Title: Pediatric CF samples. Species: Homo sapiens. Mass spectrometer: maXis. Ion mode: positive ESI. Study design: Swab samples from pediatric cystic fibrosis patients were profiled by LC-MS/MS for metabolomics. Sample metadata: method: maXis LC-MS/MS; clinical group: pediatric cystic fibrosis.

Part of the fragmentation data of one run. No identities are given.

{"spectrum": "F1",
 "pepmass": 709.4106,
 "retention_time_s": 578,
 "peaks": [[297.0199, 1], [315.0327, 2], [317.0377, 1], [365.1362, 1], [505.2747, 1], [551.2826, 1], [577.2629, 3], [579.2767, 3], [580.2782, 1], [597.2900, 1], [605.3265, 1], [633.3213, 2], [651.3347, 8], [652.3359, 3], [653.3471, 9], [654.3494, 2], [707.3953, 61], [709.4108, 100]]}

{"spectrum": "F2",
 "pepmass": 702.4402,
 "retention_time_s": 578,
 "peaks": [[223.0208, 16], [225.0360, 21], [248.9993, 25], [251.0155, 7], [267.0095, 19], [269.0247, 7], [295.0051, 52], [297.0213, 96], [298.0262, 10], [313.0160, 38], [315.0322, 100], [316.0363, 10], [323.0746, 12], [369.0771, 13], [371.0937, 24], [379.1344, 6], [425.1413, 6], [427.1562, 11]]}

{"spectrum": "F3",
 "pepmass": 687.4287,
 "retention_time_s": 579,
 "peaks": [[211.0202, 13], [223.0196, 10], [225.0358, 30], [229.0305, 14], [248.9999, 9], [251.0168, 10], [255.0076, 13], [267.0102, 10], [269.0277, 11], [283.0068, 10], [295.0022, 17], [297.0216, 100], [298.0315, 17], [301.0156, 16], [313.0147, 9], [315.0330, 85], [316.0330, 12], [371.0962, 17]]}

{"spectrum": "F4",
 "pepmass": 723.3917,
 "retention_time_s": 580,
 "peaks": [[233.1726, 2], [239.0914, 1], [323.1455, 1], [324.1484, 1], [389.2479, 1], [424.2035, 1], [465.2080, 1], [521.2698, 2], [537.1942, 1], [555.2031, 2], [593.2569, 2], [611.2688, 6], [621.3263, 1], [667.3278, 17], [668.3334, 7], [669.3391, 1], [721.4117, 4], [723.3915, 100]]}

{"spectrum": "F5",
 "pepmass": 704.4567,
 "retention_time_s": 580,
 "peaks": [[223.0226, 13], [225.0352, 11], [249.0007, 17], [251.0164, 7], [267.0116, 15], [269.0290, 5], [295.0058, 26], [297.0229, 100], [298.0252, 14], [313.0174, 27], [315.0323, 86], [316.0396, 9], [323.0758, 8], [369.0833, 8], [371.0957, 23], [425.1444, 7], [427.1589, 12], [651.3365, 12]]}

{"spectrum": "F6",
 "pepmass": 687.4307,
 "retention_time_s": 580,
 "peaks": [[211.0200, 15], [221.0029, 10], [223.0216, 11], [225.0360, 31], [226.0396, 11], [249.0008, 23], [251.0161, 18], [255.0163, 11], [267.0127, 24], [269.0254, 14], [295.0069, 20], [297.0235, 100], [298.0254, 22], [301.0145, 29], [313.0151, 25], [315.0338, 84], [316.0324, 11], [371.0934, 25]]}

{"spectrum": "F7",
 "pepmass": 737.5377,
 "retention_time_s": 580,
 "peaks": [[101.0877, 4], [175.1270, 5], [279.1895, 4], [285.2148, 4], [291.2228, 4], [299.1585, 4], [325.1118, 4], [325.2743, 4], [365.1339, 100], [366.1375, 15], [393.2881, 5], [413.2632, 4], [439.3450, 4], [554.5083, 4], [734.4061, 5], [734.4489, 5], [735.4297, 37], [737.5374, 5]]}

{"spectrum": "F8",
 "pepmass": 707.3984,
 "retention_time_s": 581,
 "peaks": [[225.0377, 8], [251.0126, 4], [297.0222, 55], [298.0288, 9], [315.0324, 42], [316.0352, 8], [337.1019, 46], [338.1074, 9], [353.0819, 5], [365.1316, 8], [371.0957, 12], [372.1023, 5], [393.2953, 8], [427.1530, 7], [651.3290, 11], [652.3322, 6], [653.3522, 7], [707.3973, 100]]}

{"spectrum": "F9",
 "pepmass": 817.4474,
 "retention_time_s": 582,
 "peaks": [[133.0825, 12], [147.0760, 8], [177.1107, 8], [184.0710, 46], [241.0233, 9], [287.0372, 9], [343.0995, 19], [344.1063, 9], [400.1683, 9], [430.2355, 8], [451.3345, 10], [607.3388, 11], [608.3477, 12], [761.3821, 8], [814.5305, 9], [814.5836, 8], [815.5389, 12], [817.4462, 100]]}

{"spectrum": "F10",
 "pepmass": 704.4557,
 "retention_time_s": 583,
 "peaks": [[223.0204, 30], [248.9984, 19], [267.0085, 31], [295.0041, 32], [297.0219, 91], [313.0175, 39], [315.0289, 100], [316.0376, 23], [321.2371, 17], [323.1513, 19], [337.1016, 60], [365.1402, 27], [371.0901, 21], [393.2989, 16], [425.1405, 17], [651.3427, 30], [701.4814, 17], [702.5029, 21]]}

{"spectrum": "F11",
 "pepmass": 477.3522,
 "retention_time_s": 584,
 "peaks": [[113.0541, 3], [115.0691, 3], [133.0585, 4], [151.1445, 2], [161.1237, 3], [186.1408, 2], [240.2415, 3], [261.2233, 4], [313.2642, 2], [373.3115, 3], [375.2159, 4], [425.2381, 2], [459.3189, 4], [461.3371, 9], [477.3534, 100]]}

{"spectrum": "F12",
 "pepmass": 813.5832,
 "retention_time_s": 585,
 "peaks": [[157.1190, 27], [175.1300, 100], [184.0715, 51], [233.1749, 70], [287.0343, 39], [291.2119, 44], [331.2053, 25], [343.0974, 44], [389.2472, 35], [399.1612, 42], [447.2890, 29], [455.2190, 38], [563.3738, 27], [585.3628, 44], [621.4084, 27], [810.6003, 41], [811.5585, 55], [813.5905, 46]]}

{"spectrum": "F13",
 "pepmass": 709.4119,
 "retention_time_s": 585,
 "peaks": [[221.1344, 3], [223.1354, 2], [299.0230, 2], [316.0353, 2], [337.0998, 6], [338.1042, 3], [365.1343, 13], [366.1343, 2], [399.3253, 2], [523.2183, 3], [579.2783, 5], [651.3468, 2], [653.3500, 13], [654.3456, 5], [706.5184, 2], [707.4014, 7], [707.4706, 4], [709.4097, 100]]}

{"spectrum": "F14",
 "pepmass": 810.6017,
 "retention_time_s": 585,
 "peaks": [[117.0866, 57], [157.1166, 62], [175.1279, 92], [233.1723, 100], [283.2612, 36], [343.1029, 72], [349.2568, 32], [389.2448, 38], [399.1636, 41], [417.2898, 26], [425.3088, 27], [447.2943, 38], [455.2238, 52], [585.3608, 70], [806.5923, 35], [808.5760, 58], [808.6860, 53], [810.5930, 57]]}

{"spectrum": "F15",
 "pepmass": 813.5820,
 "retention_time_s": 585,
 "peaks": [[117.0877, 48], [175.1274, 71], [184.0681, 27], [186.1212, 26], [206.1379, 24], [215.1403, 38], [233.1718, 100], [244.1599, 26], [343.0988, 34], [344.1018, 24], [349.2547, 23], [399.1669, 39], [585.3635, 52], [621.4234, 24], [679.4534, 24], [810.5886, 33], [811.5545, 66], [813.5787, 67]]}

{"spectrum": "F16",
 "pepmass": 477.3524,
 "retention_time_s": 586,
 "peaks": [[107.0513, 5], [111.0801, 6], [132.0821, 4], [145.0918, 3], [153.0857, 4], [175.1455, 3], [199.1448, 3], [201.1289, 5], [211.0884, 5], [214.1813, 3], [217.1908, 3], [263.2661, 5], [379.3313, 4], [457.3213, 3], [461.3323, 3], [475.2703, 3], [475.3230, 7], [477.3514, 100]]}

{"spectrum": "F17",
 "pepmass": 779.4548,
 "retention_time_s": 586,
 "peaks": [[115.0712, 12], [117.0894, 4], [146.9775, 7], [157.1157, 6], [175.1266, 12], [233.1703, 5], [309.2285, 4], [323.2624, 4], [337.0959, 5], [393.2897, 4], [447.2831, 4], [599.4995, 4], [677.3919, 4], [723.3969, 5], [723.4860, 6], [777.4342, 11], [777.5695, 8], [779.4532, 100]]}

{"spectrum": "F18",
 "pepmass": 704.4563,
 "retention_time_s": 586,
 "peaks": [[208.0308, 4], [225.0359, 6], [251.0199, 5], [269.0287, 11], [297.0222, 99], [298.0261, 13], [315.0327, 100], [316.0324, 20], [337.1008, 10], [353.0897, 5], [365.1381, 13], [371.0924, 20], [372.0983, 5], [427.1544, 10], [483.2223, 4], [701.4633, 5], [701.5250, 6], [702.5284, 5]]}

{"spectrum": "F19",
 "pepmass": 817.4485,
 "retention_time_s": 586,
 "peaks": [[117.0862, 7], [184.0710, 11], [241.0303, 8], [287.0402, 8], [389.2558, 11], [447.2942, 11], [448.2966, 7], [477.3498, 13], [564.3674, 9], [607.3419, 12], [679.4598, 10], [681.4651, 7], [813.5782, 7], [813.6201, 7], [814.5945, 7], [814.6498, 8], [815.5560, 100], [817.4452, 86]]}

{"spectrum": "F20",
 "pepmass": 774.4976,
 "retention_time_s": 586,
 "peaks": [[117.0895, 26], [305.0642, 15], [305.1042, 17], [321.0575, 30], [349.0537, 100], [367.0701, 39], [377.1245, 23], [395.1283, 14], [405.1147, 38], [423.1292, 25], [433.1882, 23], [535.2461, 22], [609.3285, 21], [770.5991, 17], [771.5097, 31], [771.5635, 19], [772.0146, 23], [772.5140, 16]]}

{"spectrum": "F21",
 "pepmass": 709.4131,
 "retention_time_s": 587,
 "peaks": [[151.1439, 6], [185.1507, 7], [197.1111, 5], [297.0214, 6], [337.1041, 16], [338.1061, 9], [365.1348, 51], [366.1327, 9], [395.3670, 7], [579.2687, 8], [599.4271, 5], [653.3475, 13], [654.3552, 6], [694.5695, 6], [706.4716, 9], [707.3923, 20], [707.4832, 30], [709.4081, 100]]}

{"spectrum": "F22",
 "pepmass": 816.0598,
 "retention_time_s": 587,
 "peaks": [[117.0880, 21], [175.1301, 35], [186.1216, 26], [215.1407, 19], [233.1720, 35], [244.1629, 20], [273.1891, 20], [291.2122, 19], [389.2505, 31], [447.2889, 27], [505.3336, 26], [563.3703, 16], [621.4222, 17], [679.4541, 27], [813.0850, 34], [813.5807, 34], [813.6160, 28], [816.0593, 100]]}

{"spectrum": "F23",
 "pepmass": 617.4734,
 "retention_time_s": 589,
 "peaks": [[133.0813, 10], [151.1093, 7], [181.0817, 8], [261.1480, 9], [279.2269, 8], [280.2267, 9], [319.2224, 41], [321.2367, 19], [333.1717, 9], [335.1781, 11], [335.2181, 12], [409.3406, 12], [427.3516, 10], [599.4666, 7], [601.4747, 11], [615.4609, 24], [615.5481, 13], [617.4672, 100]]}

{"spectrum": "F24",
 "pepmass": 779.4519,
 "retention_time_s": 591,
 "peaks": [[115.0710, 5], [117.0865, 10], [175.1291, 5], [215.1241, 5], [215.1645, 5], [277.2217, 7], [309.2705, 5], [337.1012, 10], [495.2418, 5], [599.4890, 6], [723.3826, 6], [723.4939, 5], [776.4733, 5], [776.5898, 6], [777.4553, 7], [777.5556, 10], [777.5833, 11], [779.4539, 100]]}

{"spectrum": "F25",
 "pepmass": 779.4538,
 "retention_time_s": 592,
 "peaks": [[115.0736, 4], [117.0854, 3], [133.0788, 3], [153.0886, 3], [184.0700, 3], [307.2573, 3], [323.2545, 3], [533.3094, 4], [677.3799, 4], [705.3920, 4], [706.3784, 3], [723.3839, 4], [723.5009, 3], [775.5372, 3], [776.4567, 3], [777.4432, 7], [777.5510, 5], [779.4561, 100]]}

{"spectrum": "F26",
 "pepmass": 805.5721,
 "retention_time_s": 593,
 "peaks": [[115.0703, 40], [117.0878, 78], [137.1055, 21], [157.1177, 67], [175.1305, 100], [176.1328, 17], [233.1711, 98], [283.2588, 44], [291.2157, 39], [309.2275, 37], [351.2394, 21], [367.2684, 27], [447.2880, 47], [483.3559, 21], [624.5742, 21], [737.4997, 20], [802.5900, 18], [803.5269, 29]]}

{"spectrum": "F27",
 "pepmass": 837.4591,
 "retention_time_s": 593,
 "peaks": [[89.0560, 7], [221.1368, 6], [251.1262, 8], [309.2748, 24], [310.2802, 16], [353.3008, 10], [707.3919, 9], [735.3979, 11], [736.3897, 9], [833.4437, 6], [834.4678, 8], [834.6730, 9], [835.4250, 7], [835.5046, 16], [835.5558, 7], [835.5958, 16], [835.6534, 11], [837.4607, 100]]}

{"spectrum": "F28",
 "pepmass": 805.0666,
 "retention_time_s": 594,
 "peaks": [[115.0738, 19], [117.0875, 21], [157.1176, 47], [159.1358, 32], [175.1318, 60], [215.1549, 19], [233.1700, 100], [283.2660, 30], [291.2119, 33], [310.2289, 17], [407.3039, 23], [429.2825, 23], [442.3414, 28], [503.3385, 22], [505.3313, 18], [563.3691, 18], [801.5450, 19], [803.5637, 42]]}

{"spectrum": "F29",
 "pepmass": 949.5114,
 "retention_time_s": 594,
 "peaks": [[133.0778, 5], [195.1358, 5], [213.1822, 6], [265.1582, 6], [293.2143, 6], [314.2772, 5], [381.3645, 6], [403.1011, 5], [481.8371, 5], [551.3529, 6], [566.1991, 8], [633.1820, 5], [648.4136, 5], [946.7277, 8], [947.5098, 5], [947.6445, 5], [947.6870, 11], [949.5103, 100]]}

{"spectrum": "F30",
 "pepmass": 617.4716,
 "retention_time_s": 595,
 "peaks": [[121.0930, 15], [135.1109, 9], [175.1141, 8], [237.2372, 9], [311.2742, 9], [316.2362, 8], [319.2212, 43], [335.2131, 10], [359.1895, 9], [411.3603, 10], [426.3630, 9], [600.4715, 9], [600.5692, 10], [614.4658, 14], [614.5439, 10], [615.4206, 24], [615.4634, 100], [617.4679, 79]]}

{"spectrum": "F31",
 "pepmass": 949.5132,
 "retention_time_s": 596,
 "peaks": [[139.1130, 5], [155.0649, 6], [167.0689, 5], [293.2116, 10], [337.1076, 9], [372.2024, 4], [437.2736, 5], [455.3519, 4], [466.3359, 4], [520.1843, 6], [534.3837, 4], [573.4823, 4], [783.5549, 4], [945.6520, 5], [947.5253, 12], [947.6253, 7], [947.6904, 7], [949.5095, 100]]}

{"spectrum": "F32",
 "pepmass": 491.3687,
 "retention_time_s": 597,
 "peaks": [[135.1242, 6], [145.0976, 5], [147.0631, 5], [163.1457, 6], [187.1420, 5], [191.1009, 4], [197.0756, 5], [209.1144, 9], [215.0910, 5], [235.1273, 8], [317.2077, 4], [347.2932, 4], [358.3320, 4], [363.1628, 4], [489.3571, 11], [491.3674, 100]]}

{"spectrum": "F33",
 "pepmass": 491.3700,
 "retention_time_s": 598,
 "peaks": [[125.0923, 6], [129.0471, 8], [147.1179, 6], [161.0974, 7], [209.1127, 18], [219.1293, 5], [235.1217, 6], [261.1089, 6], [365.1261, 7], [489.3566, 20], [491.3701, 100]]}

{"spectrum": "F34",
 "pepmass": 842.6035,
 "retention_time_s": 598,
 "peaks": [[117.0861, 68], [175.1287, 71], [215.1396, 40], [233.1730, 100], [274.1900, 36], [291.2228, 46], [407.3029, 43], [505.3368, 62], [533.3842, 67], [737.5105, 39], [838.4581, 94], [838.5704, 41], [839.4688, 75], [839.5696, 54], [839.6652, 66], [840.4647, 42], [840.6500, 62], [842.6032, 90]]}

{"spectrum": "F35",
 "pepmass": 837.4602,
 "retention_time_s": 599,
 "peaks": [[115.0733, 7], [117.0825, 10], [157.1211, 6], [159.1363, 4], [166.1246, 5], [175.1291, 21], [233.1729, 14], [291.2208, 6], [309.2754, 20], [563.3812, 4], [621.4110, 6], [834.6491, 6], [834.6966, 6], [835.4752, 11], [835.5557, 5], [835.6051, 7], [835.6584, 4], [837.4611, 100]]}

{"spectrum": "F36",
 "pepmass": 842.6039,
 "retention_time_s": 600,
 "peaks": [[115.0727, 38], [117.0861, 69], [157.1162, 47], [175.1285, 80], [186.1201, 43], [215.1404, 39], [233.1712, 70], [244.1640, 28], [273.1828, 28], [291.2164, 59], [302.2034, 31], [447.2930, 34], [465.3341, 31], [505.3376, 37], [838.4566, 48], [839.6498, 35], [840.1248, 41], [842.5993, 100]]}

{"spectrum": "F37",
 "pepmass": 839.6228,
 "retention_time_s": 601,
 "peaks": [[101.0930, 16], [117.0862, 45], [157.1180, 25], [175.1287, 54], [186.1196, 20], [215.1425, 17], [233.1720, 48], [262.1891, 15], [291.2115, 21], [302.2053, 16], [389.2497, 17], [407.2957, 24], [425.3149, 18], [447.2939, 20], [505.3376, 14], [737.5024, 15], [837.4622, 100], [839.6322, 41]]}

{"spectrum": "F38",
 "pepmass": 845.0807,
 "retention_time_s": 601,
 "peaks": [[117.0880, 32], [175.1299, 26], [186.1185, 21], [215.1409, 19], [233.1736, 24], [244.1635, 26], [302.2065, 17], [331.2263, 18], [389.2484, 23], [447.2904, 20], [505.3311, 17], [563.3681, 18], [679.4578, 21], [737.4976, 19], [842.1036, 36], [842.6061, 47], [843.1024, 20], [845.0805, 100]]}

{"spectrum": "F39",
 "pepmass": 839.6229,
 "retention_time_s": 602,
 "peaks": [[117.0877, 21], [157.1201, 19], [159.1344, 10], [175.1289, 39], [186.1207, 19], [215.1421, 17], [233.1714, 36], [244.1620, 17], [270.7085, 11], [273.1852, 13], [291.2130, 18], [302.2052, 12], [407.2946, 11], [621.4193, 11], [679.4606, 10], [836.4873, 11], [837.4590, 100], [839.6228, 25]]}

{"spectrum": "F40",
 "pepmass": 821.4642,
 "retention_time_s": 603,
 "peaks": [[133.0828, 2], [323.2544, 2], [325.2707, 3], [327.2022, 2], [334.9997, 3], [335.0696, 2], [337.1038, 2], [353.0190, 3], [355.0251, 2], [365.1339, 3], [497.2682, 2], [523.2533, 2], [747.3985, 2], [749.3831, 2], [765.3988, 3], [818.5687, 3], [819.5546, 2], [821.4637, 100]]}

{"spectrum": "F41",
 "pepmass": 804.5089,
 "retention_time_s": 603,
 "peaks": [[269.0235, 25], [283.2572, 55], [313.0215, 14], [341.0124, 100], [342.0168, 30], [359.0224, 57], [381.1516, 10], [397.0730, 26], [398.0939, 10], [415.0822, 59], [416.0935, 10], [471.1485, 35], [472.1728, 12], [527.2085, 23], [801.0341, 25], [801.5592, 13], [802.0243, 10], [802.5723, 10]]}

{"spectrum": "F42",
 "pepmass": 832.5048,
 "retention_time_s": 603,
 "peaks": [[117.0864, 10], [175.1292, 20], [279.0846, 10], [309.2763, 29], [321.0204, 12], [323.0013, 19], [351.0762, 11], [367.0273, 16], [397.0722, 12], [407.1336, 15], [435.1964, 24], [481.2070, 15], [537.2677, 84], [538.2636, 32], [583.2753, 11], [639.3353, 100], [640.3356, 17], [641.3434, 14]]}

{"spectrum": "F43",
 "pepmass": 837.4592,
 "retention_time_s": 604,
 "peaks": [[115.0709, 9], [117.0872, 17], [157.1198, 8], [175.1302, 24], [215.1624, 5], [233.1723, 19], [291.2122, 8], [309.2758, 7], [349.2539, 4], [367.2659, 5], [389.2468, 4], [425.3041, 4], [447.2888, 6], [505.3333, 4], [563.3765, 4], [621.4152, 5], [835.4843, 16], [837.4597, 100]]}

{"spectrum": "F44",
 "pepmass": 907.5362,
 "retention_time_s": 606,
 "peaks": [[268.1259, 3], [273.1816, 3], [293.2083, 8], [294.2089, 3], [321.2386, 3], [323.2593, 4], [337.1113, 4], [429.3796, 3], [438.2611, 3], [471.3134, 4], [477.3572, 4], [563.4278, 5], [591.4472, 3], [903.4999, 4], [904.7018, 4], [905.5306, 15], [905.6199, 11], [907.5389, 100]]}

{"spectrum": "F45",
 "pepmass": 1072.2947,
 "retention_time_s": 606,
 "peaks": [[115.0729, 20], [157.1202, 49], [159.1356, 19], [175.1326, 36], [186.1284, 20], [231.1552, 15], [233.1723, 32], [291.2146, 34], [299.7284, 24], [309.2170, 17], [474.3513, 27], [563.3915, 15], [621.4129, 24], [732.5447, 17], [733.5468, 16], [737.5207, 20], [795.5302, 23], [1072.2979, 100]]}

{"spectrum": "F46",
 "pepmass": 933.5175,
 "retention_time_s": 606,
 "peaks": [[197.1634, 6], [419.0587, 12], [421.0650, 8], [447.0524, 6], [465.0625, 16], [467.0739, 9], [481.2093, 6], [521.1353, 6], [522.1243, 15], [523.1441, 7], [524.1471, 9], [578.1858, 8], [652.2642, 6], [847.1257, 6], [929.6570, 7], [931.5026, 15], [931.6778, 6], [933.5174, 100]]}

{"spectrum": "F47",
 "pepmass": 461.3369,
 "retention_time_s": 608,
 "peaks": [[81.0669, 6], [121.0623, 8], [151.1082, 5], [157.1198, 6], [163.0801, 5], [167.0648, 6], [174.1293, 6], [175.1436, 5], [212.2321, 8], [219.0619, 6], [271.2323, 6], [366.4011, 6], [403.1820, 5], [443.3217, 11], [444.3268, 23], [458.4486, 6], [459.2739, 9], [461.3373, 100]]}

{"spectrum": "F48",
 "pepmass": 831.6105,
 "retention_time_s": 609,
 "peaks": [[117.0882, 23], [157.1182, 34], [175.1279, 54], [233.1718, 49], [309.2769, 21], [310.2806, 17], [407.2948, 18], [537.2647, 28], [611.3356, 18], [639.3384, 100], [640.3334, 25], [679.4628, 18], [713.4099, 17], [739.4156, 19], [828.6205, 18], [829.5349, 20], [829.6328, 51], [831.6210, 17]]}

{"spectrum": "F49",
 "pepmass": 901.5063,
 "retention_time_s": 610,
 "peaks": [[323.2627, 7], [421.0768, 7], [477.1397, 5], [477.3522, 5], [497.3260, 7], [506.2031, 4], [561.2587, 5], [605.2984, 5], [607.2750, 4], [635.3395, 8], [707.4034, 6], [727.3712, 5], [897.6962, 7], [898.6492, 4], [898.6950, 6], [899.5939, 8], [899.6603, 13], [901.5065, 100]]}

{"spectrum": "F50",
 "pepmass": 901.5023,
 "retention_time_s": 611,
 "peaks": [[253.0668, 3], [283.2561, 3], [303.2244, 4], [304.2345, 3], [309.2763, 8], [319.2187, 3], [376.9988, 3], [447.1191, 3], [471.2970, 3], [521.2073, 7], [533.1801, 4], [537.4027, 3], [898.6057, 5], [898.6372, 5], [899.4907, 3], [899.6342, 9], [899.7299, 3], [901.5051, 100]]}

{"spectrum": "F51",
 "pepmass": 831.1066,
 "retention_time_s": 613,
 "peaks": [[99.0742, 35], [117.0847, 30], [157.1193, 67], [175.1248, 74], [176.1280, 31], [233.1695, 87], [291.2154, 52], [309.2773, 47], [365.1395, 38], [519.3898, 27], [556.4095, 28], [639.3325, 54], [674.4930, 32], [827.5668, 53], [827.6176, 74], [828.0782, 67], [828.6234, 69], [829.5563, 100]]}

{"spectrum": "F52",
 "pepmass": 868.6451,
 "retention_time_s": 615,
 "peaks": [[99.0752, 22], [117.0880, 74], [157.1180, 51], [159.1342, 31], [175.1300, 100], [186.1215, 25], [215.1447, 42], [233.1718, 98], [244.1636, 40], [291.2147, 38], [389.2413, 25], [407.3039, 45], [408.3007, 22], [447.2918, 57], [505.3403, 31], [563.3766, 27], [866.6810, 44], [868.6481, 68]]}

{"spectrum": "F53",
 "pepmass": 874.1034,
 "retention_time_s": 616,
 "peaks": [[99.0733, 22], [157.1189, 46], [175.1276, 36], [186.1220, 26], [244.1613, 35], [273.1880, 19], [302.2025, 28], [447.2919, 29], [505.3336, 48], [563.3711, 22], [621.4182, 26], [679.4537, 34], [737.4987, 25], [871.1214, 35], [871.5746, 18], [871.6301, 80], [872.1196, 22], [874.1001, 100]]}

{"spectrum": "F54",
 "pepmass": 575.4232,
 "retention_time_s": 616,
 "peaks": [[107.0802, 10], [137.1318, 14], [185.1478, 18], [282.2769, 8], [291.1624, 9], [317.1693, 100], [317.2552, 11], [318.1721, 26], [319.1881, 83], [320.1874, 14], [337.1028, 12], [365.1328, 14], [442.3923, 8], [559.3932, 8], [572.4018, 15], [573.4131, 44], [573.4787, 38], [575.4225, 60]]}

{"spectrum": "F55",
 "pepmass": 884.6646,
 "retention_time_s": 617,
 "peaks": [[160.1002, 1], [183.1704, 2], [227.1970, 100], [228.2003, 13], [229.2015, 2], [271.2316, 4], [307.2621, 1], [359.2726, 4], [421.0684, 2], [432.1440, 1], [571.3965, 2], [573.4761, 1], [881.6530, 2], [881.6946, 1], [882.1016, 1], [882.5663, 2], [882.6591, 3], [884.6595, 23]]}

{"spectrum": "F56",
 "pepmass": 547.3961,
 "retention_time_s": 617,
 "peaks": [[97.0582, 5], [111.0757, 5], [111.1132, 5], [112.0762, 8], [124.0835, 6], [132.9892, 6], [165.1061, 6], [191.0076, 5], [197.1902, 6], [245.2321, 6], [247.1977, 5], [327.2355, 5], [337.1023, 21], [338.1063, 6], [339.3176, 5], [545.3680, 7], [545.4269, 11], [547.3943, 100]]}

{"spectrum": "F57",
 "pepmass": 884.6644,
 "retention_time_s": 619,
 "peaks": [[89.0566, 1], [177.1088, 2], [227.1975, 100], [228.2016, 24], [229.2053, 2], [271.2270, 3], [315.2501, 1], [359.2798, 3], [403.2985, 1], [422.3156, 1], [607.2493, 2], [867.6253, 1], [881.6100, 2], [882.5505, 1], [882.5990, 2], [882.6595, 1], [883.0802, 1], [884.6675, 19]]}

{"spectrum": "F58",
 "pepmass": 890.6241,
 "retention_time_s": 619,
 "peaks": [[103.0689, 8], [115.0742, 8], [131.0760, 8], [188.1542, 8], [227.1965, 46], [228.2000, 15], [337.1027, 13], [365.1252, 12], [425.2112, 8], [547.3929, 12], [573.4233, 13], [577.4044, 11], [577.4910, 10], [886.6238, 9], [886.6886, 15], [887.6484, 11], [888.6491, 9], [890.6207, 100]]}

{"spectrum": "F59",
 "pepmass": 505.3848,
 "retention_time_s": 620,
 "peaks": [[163.0583, 2], [165.1280, 2], [173.1326, 2], [210.0770, 2], [249.1414, 3], [319.1859, 2], [437.7332, 2], [486.3775, 2], [503.3602, 4], [503.3917, 4], [505.3830, 100]]}

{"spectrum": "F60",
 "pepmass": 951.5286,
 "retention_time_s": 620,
 "peaks": [[87.0399, 5], [157.1162, 5], [215.1440, 5], [282.1875, 5], [289.1611, 5], [291.2205, 6], [335.2910, 5], [427.0103, 7], [531.3366, 5], [568.2023, 5], [578.2588, 5], [849.4539, 9], [850.4376, 6], [873.5994, 5], [948.6826, 6], [949.5159, 18], [949.6220, 8], [951.5276, 100]]}

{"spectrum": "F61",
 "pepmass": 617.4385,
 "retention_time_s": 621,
 "peaks": [[127.0342, 3], [167.1522, 3], [212.1501, 3], [222.1493, 3], [227.1346, 3], [264.2639, 3], [279.2327, 3], [326.1517, 3], [331.1478, 4], [331.1867, 3], [333.1653, 22], [335.2029, 4], [337.1025, 3], [361.1949, 6], [411.3662, 4], [615.3917, 5], [615.4418, 10], [617.4396, 100]]}

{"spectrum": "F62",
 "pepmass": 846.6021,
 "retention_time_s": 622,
 "peaks": [[117.0849, 8], [175.1301, 5], [226.9540, 6], [227.1970, 29], [228.2014, 9], [273.2104, 5], [365.1512, 6], [505.3752, 10], [506.3790, 8], [563.3737, 5], [664.6212, 6], [789.5767, 7], [842.6390, 7], [843.6116, 7], [843.6487, 6], [844.5834, 15], [845.0859, 10], [846.5999, 100]]}

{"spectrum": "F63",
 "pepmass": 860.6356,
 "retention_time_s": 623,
 "peaks": [[108.0823, 23], [115.0720, 31], [117.0851, 20], [157.1178, 27], [175.1299, 45], [215.1618, 25], [233.1726, 100], [291.2138, 27], [349.2598, 26], [407.2927, 25], [465.3380, 26], [500.3751, 20], [519.4048, 19], [563.3767, 20], [679.4557, 24], [732.5420, 22], [737.5157, 19], [858.6608, 32]]}

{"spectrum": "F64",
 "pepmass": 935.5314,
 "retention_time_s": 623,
 "peaks": [[117.0900, 7], [193.1162, 7], [249.1794, 8], [307.2559, 14], [425.3111, 7], [438.7862, 7], [617.4422, 9], [670.4631, 7], [721.4489, 6], [737.5188, 8], [931.7005, 7], [932.6459, 7], [932.7050, 6], [933.5385, 8], [933.6276, 18], [933.7236, 9], [933.8087, 8], [935.5320, 100]]}

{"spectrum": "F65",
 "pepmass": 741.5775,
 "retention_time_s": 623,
 "peaks": [[99.0930, 6], [117.0884, 15], [175.1288, 7], [233.1735, 8], [255.2217, 6], [261.1127, 7], [291.2137, 6], [322.1972, 7], [337.1005, 12], [447.2790, 8], [467.3099, 6], [563.3777, 9], [679.4570, 8], [680.4778, 6], [737.4910, 13], [737.5437, 6], [739.5662, 52], [741.5784, 100]]}

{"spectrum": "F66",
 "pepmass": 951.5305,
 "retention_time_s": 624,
 "peaks": [[143.1030, 4], [207.1345, 4], [233.1710, 4], [251.1573, 5], [289.1636, 5], [309.2794, 7], [311.2523, 6], [438.0765, 4], [737.5045, 4], [873.6075, 13], [874.6246, 5], [896.4615, 4], [947.6520, 5], [948.1929, 4], [949.5110, 12], [949.6053, 9], [949.7233, 8], [951.5280, 100]]}

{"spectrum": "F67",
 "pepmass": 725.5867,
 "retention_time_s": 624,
 "peaks": [[108.0817, 11], [199.1980, 6], [233.1699, 14], [284.2674, 10], [291.2146, 8], [409.2679, 7], [411.3615, 14], [412.3493, 8], [417.2621, 8], [447.2957, 11], [525.3479, 8], [563.3668, 11], [679.4582, 13], [721.5412, 8], [722.4951, 7], [723.5281, 9], [723.5870, 9], [725.5874, 100]]}

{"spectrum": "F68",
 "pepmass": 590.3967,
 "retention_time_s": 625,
 "peaks": [[117.0902, 22], [157.1024, 14], [175.1274, 19], [197.1152, 17], [233.1709, 27], [261.2171, 14], [371.2574, 19], [389.2520, 44], [409.2719, 21], [447.2888, 49], [448.2979, 17], [505.3301, 26], [563.3677, 32], [564.3868, 23], [574.5662, 17], [587.5375, 25], [588.4193, 17], [590.4008, 100]]}

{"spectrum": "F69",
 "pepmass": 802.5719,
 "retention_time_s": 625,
 "peaks": [[117.0868, 2], [177.1086, 2], [227.1987, 11], [228.2001, 6], [229.2053, 5], [261.1458, 1], [277.2115, 1], [337.0948, 2], [338.1033, 1], [365.1370, 3], [366.1348, 2], [622.5402, 3], [798.6188, 2], [799.5466, 2], [799.6233, 3], [800.5258, 1], [800.6057, 2], [802.5696, 100]]}

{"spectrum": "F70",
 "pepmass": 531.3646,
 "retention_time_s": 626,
 "peaks": [[119.0826, 5], [137.1326, 5], [141.0887, 4], [152.0358, 4], [185.1482, 14], [186.1492, 5], [191.1802, 5], [233.1015, 4], [247.1280, 4], [261.1458, 4], [265.2443, 5], [276.1801, 4], [361.2795, 4], [365.1566, 5], [376.2895, 5], [377.3272, 4], [529.3679, 11], [531.3621, 100]]}

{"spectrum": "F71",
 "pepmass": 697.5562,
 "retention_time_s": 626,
 "peaks": [[127.0739, 7], [139.1133, 7], [147.1095, 8], [164.1496, 6], [250.1820, 6], [261.1025, 7], [307.2579, 8], [309.2785, 12], [326.2599, 6], [355.2799, 6], [388.2543, 7], [457.3637, 6], [459.3638, 6], [487.4108, 7], [559.4530, 8], [694.4935, 8], [695.5430, 80], [697.5571, 100]]}

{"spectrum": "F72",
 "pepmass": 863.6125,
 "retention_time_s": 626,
 "peaks": [[115.0714, 30], [117.0860, 60], [157.1187, 53], [175.1301, 64], [186.1244, 44], [233.1727, 100], [234.1734, 17], [251.1840, 31], [262.2008, 19], [270.7095, 18], [291.2218, 46], [299.7318, 27], [349.2619, 32], [425.3093, 19], [674.5027, 28], [732.5412, 22], [848.6204, 19], [861.5802, 21]]}

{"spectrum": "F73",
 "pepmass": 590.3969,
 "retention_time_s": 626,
 "peaks": [[117.0878, 17], [175.1280, 21], [279.2280, 12], [307.1851, 16], [317.1730, 25], [322.1985, 13], [331.2067, 11], [380.2473, 15], [389.2456, 11], [390.2457, 12], [447.2824, 21], [505.3280, 23], [561.3619, 12], [587.4136, 18], [587.5522, 37], [588.4285, 14], [588.5446, 14], [590.3964, 100]]}

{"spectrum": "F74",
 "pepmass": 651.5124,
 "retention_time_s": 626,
 "peaks": [[95.0818, 5], [151.1082, 5], [159.1091, 4], [169.0786, 9], [173.1289, 4], [180.0757, 4], [204.1108, 5], [242.2091, 5], [265.2753, 6], [267.1188, 6], [326.2682, 10], [337.1028, 100], [338.1038, 40], [339.1052, 7], [399.2012, 5], [648.4694, 11], [649.4745, 21], [651.5156, 55]]}
